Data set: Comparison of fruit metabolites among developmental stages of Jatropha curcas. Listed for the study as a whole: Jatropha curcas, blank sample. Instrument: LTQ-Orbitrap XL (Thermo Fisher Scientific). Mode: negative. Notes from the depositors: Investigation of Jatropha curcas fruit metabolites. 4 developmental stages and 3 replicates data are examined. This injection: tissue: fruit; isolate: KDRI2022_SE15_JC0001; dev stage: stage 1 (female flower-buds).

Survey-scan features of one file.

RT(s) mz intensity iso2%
850 379.043 1.3e6 23
850 563.035 1.3e6 61
850 131.035 5.4e5 -
850 1031.213 3.7e5 -
850 1173.392 2.2e5 15
850 723.116 1.9e5 -
850 827.150 1.6e5 -
852 662.155 6.1e5 -
852 483.077 6.1e5 -
852 543.061 3.5e5 -
852 788.187 1.9e5 -
853 444.113 8.1e5 -
853 567.155 4.9e5 -
853 413.071 3.3e5 -
853 530.150 1.7e5 -
855 1059.238 5.5e5 23
855 691.171 3.4e5 -
855 825.171 2.8e5 -
855 401.108 1.6e5 -
857 204.991 8.8e5 -
857 169.017 3.4e5 -
857 206.988 2.5e5 -
857 414.103 1.9e5 -
857 783.409 1.6e5 -
857 361.055 1.5e5 -
858 999.339 3.3e5 -
858 461.092 2.9e5 -
858 126.028 2.4e5 -
858 244.082 2.1e5 -
858 362.993 1.5e5 -
860 388.983 8.1e5 -
860 390.980 5.5e5 -
860 291.071 2.8e5 -
860 169.019 1.7e5 -
860 535.155 1.6e5 -
860 359.124 1.5e5 -
862 1011.254 8.2e5 17
862 581.171 6.9e5 -
862 420.144 1.7e5 -
862 232.009 1.6e5 -
862 1211.249 1.5e5 -
863 154.998 2.3e5 -
863 611.145 1.4e5 -
865 681.092 8.7e5 6
865 111.009 2.9e5 -
865 611.018 2.3e5 -
865 343.103 2.2e5 -
867 175.061 2.9e5 -
867 893.127 2.4e5 -
867 1029.314 2.0e5 -
867 241.002 1.9e5 -
867 830.206 1.6e5 -
867 517.074 1.5e5 -
867 1017.067 1.5e5 -
868 115.040 1.6e5 -
870 213.088 1.7e5 -
870 351.129 1.7e5 -
872 608.115 1.9e5 -
873 197.045 3.0e5 -
875 755.181 1.2e6 9
875 229.071 1.0e6 -
875 117.056 5.4e5 -
875 388.171 2.0e5 -
875 330.166 1.7e5 -
877 438.930 4.3e5 -
877 384.078 3.6e5 -
877 523.085 2.0e5 -
877 350.097 1.9e5 -
879 323.134 9.2e5 -
879 261.097 7.8e5 -
879 305.087 6.9e5 -
879 380.155 5.9e5 -
879 164.071 4.6e5 -
879 654.196 2.8e5 -
879 173.045 2.0e5 -
879 428.145 1.4e5 -
879 341.064 1.4e5 -
881 345.082 8.2e5 -
881 307.103 7.3e5 -
881 401.108 3.9e5 -
881 503.103 3.0e5 -
881 499.144 2.9e5 -
881 1146.687 2.9e5 -
881 698.214 2.8e5 -
881 420.144 2.5e5 -
881 255.054 1.8e5 -
881 304.112 1.8e5 -
881 299.077 1.5e5 -
882 207.059 1.0e6 -
882 568.070 8.5e5 62
882 440.927 5.3e5 48
882 391.087 4.3e5 -
882 1178.427 3.8e5 -
882 187.061 2.1e5 -
882 1448.787 1.8e5 -
884 361.113 3.0e5 -
884 876.327 2.7e5 -
886 291.108 1.1e6 -
886 524.169 2.0e5 -
886 640.216 1.8e5 -
